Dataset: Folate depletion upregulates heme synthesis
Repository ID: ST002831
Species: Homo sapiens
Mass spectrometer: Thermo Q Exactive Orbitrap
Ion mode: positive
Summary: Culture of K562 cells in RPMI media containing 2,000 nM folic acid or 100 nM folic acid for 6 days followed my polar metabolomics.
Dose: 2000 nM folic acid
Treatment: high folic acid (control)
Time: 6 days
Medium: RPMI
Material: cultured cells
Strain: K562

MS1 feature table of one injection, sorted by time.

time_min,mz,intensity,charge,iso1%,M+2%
7.01,163.133,1.3e5,-,-,-
7.01,224.056,1.2e5,-,-,-
7.04,118.050,1.1e6,-,-,-
7.04,136.061,9.2e5,-,-,-
7.04,384.056,7.8e5,1,19,-
7.04,175.072,5.6e5,-,-,-
7.04,134.061,4.5e5,-,-,-
7.04,158.045,3.6e5,-,-,-
7.04,194.118,2.9e5,-,-,-
7.04,118.090,2.3e5,-,-,-
7.04,240.034,1.9e5,-,-,-
7.04,331.077,1.3e5,-,-,-
7.04,81.045,1.1e5,-,-,-
7.08,218.066,3.4e5,-,-,-
7.08,315.130,3.0e5,-,-,-
7.08,100.039,2.5e5,-,-,-
7.08,373.086,1.9e5,-,-,-
7.08,359.061,1.3e5,-,-,-
7.08,270.218,1.1e5,-,-,-
7.12,186.040,1.5e6,1,10,-
7.12,217.082,1.4e6,1,10,-
7.12,200.056,1.0e6,-,-,-
7.12,217.118,4.8e5,-,-,-
7.12,244.094,4.2e5,-,-,-
7.12,168.029,3.8e5,-,-,-
7.12,152.057,3.0e5,-,-,-
7.12,249.185,2.6e5,-,-,-
7.12,142.098,2.5e5,-,-,-
7.12,284.099,2.2e5,-,-,-
7.12,122.024,1.9e5,-,-,-
7.12,158.165,1.9e5,-,-,-
7.12,158.154,1.7e5,-,-,-
7.12,179.107,1.6e5,-,-,-
7.12,209.056,1.2e5,-,-,-
7.15,256.045,1.6e6,1,10,-
7.15,288.119,8.4e5,-,-,-
7.15,174.076,3.1e5,-,-,-
7.15,162.040,2.7e5,-,-,-
7.15,161.056,2.6e5,-,-,-
7.15,322.055,1.2e5,-,-,-
7.15,216.087,1.1e5,-,-,-
7.19,184.061,9.7e5,-,-,-
7.19,310.176,3.9e5,-,-,-
7.19,261.061,3.0e5,-,-,-
7.19,371.109,1.9e5,-,-,-
7.19,215.139,1.8e5,-,-,-
7.19,228.232,1.3e5,-,-,-
7.23,116.065,1.6e6,-,-,-
7.23,292.114,1.4e6,1,17,-
7.23,116.063,7.7e5,-,-,-
7.23,299.087,4.2e5,-,-,-
7.23,786.164,3.9e5,1,32,-
7.23,116.062,3.7e5,-,-,-
7.23,97.991,3.3e5,-,-,-
7.23,354.202,2.4e5,-,-,-
7.23,433.331,1.4e5,-,-,-
7.26,138.053,1.7e6,-,-,-
7.26,231.134,7.0e5,-,-,-
7.26,160.035,5.9e5,-,-,-
7.26,366.096,3.5e5,-,-,-
7.26,170.097,3.4e5,-,-,-
7.26,257.149,3.0e5,-,-,-
7.26,177.025,2.9e5,-,-,-
7.26,236.071,2.7e5,-,-,-
7.26,195.045,2.3e5,-,-,-
7.26,121.081,1.5e5,-,-,-
7.26,170.056,1.4e5,-,-,-
7.26,365.083,1.3e5,-,-,-
7.26,404.119,1.3e5,-,-,-
7.30,188.176,1.2e6,-,-,-
7.30,71.069,1.2e6,-,-,-
7.30,152.048,9.8e5,-,-,-
7.30,384.145,8.7e5,-,-,-
7.30,180.066,6.3e5,-,-,-
7.30,250.051,4.7e5,-,-,-
7.30,75.076,3.3e5,-,-,-
7.30,192.576,3.2e5,-,-,-
7.30,215.103,3.1e5,-,-,-
7.30,158.093,2.8e5,-,-,-
7.30,174.059,2.4e5,-,-,-
7.30,406.126,2.0e5,-,-,-
7.30,130.159,1.9e5,-,-,-
7.30,420.332,1.5e5,-,-,-
7.30,257.113,1.1e5,-,-,-
7.33,116.104,1.2e6,-,-,-
7.33,134.081,1.1e6,-,-,-
7.33,171.149,7.3e5,-,-,-
7.33,116.078,6.0e5,-,-,-
7.33,285.048,5.4e5,-,-,-
7.33,129.139,4.5e5,-,-,-
7.33,116.082,4.3e5,-,-,-
7.33,327.158,3.9e5,-,-,-
7.33,239.064,2.5e5,-,-,-
7.33,189.124,1.6e5,-,-,-
7.33,163.133,1.6e5,-,-,-
7.33,339.103,1.5e5,-,-,-
7.33,101.108,1.4e5,-,-,-
7.33,420.319,1.4e5,-,-,-
7.33,316.114,1.2e5,-,-,-
7.37,113.035,1.1e6,-,-,-
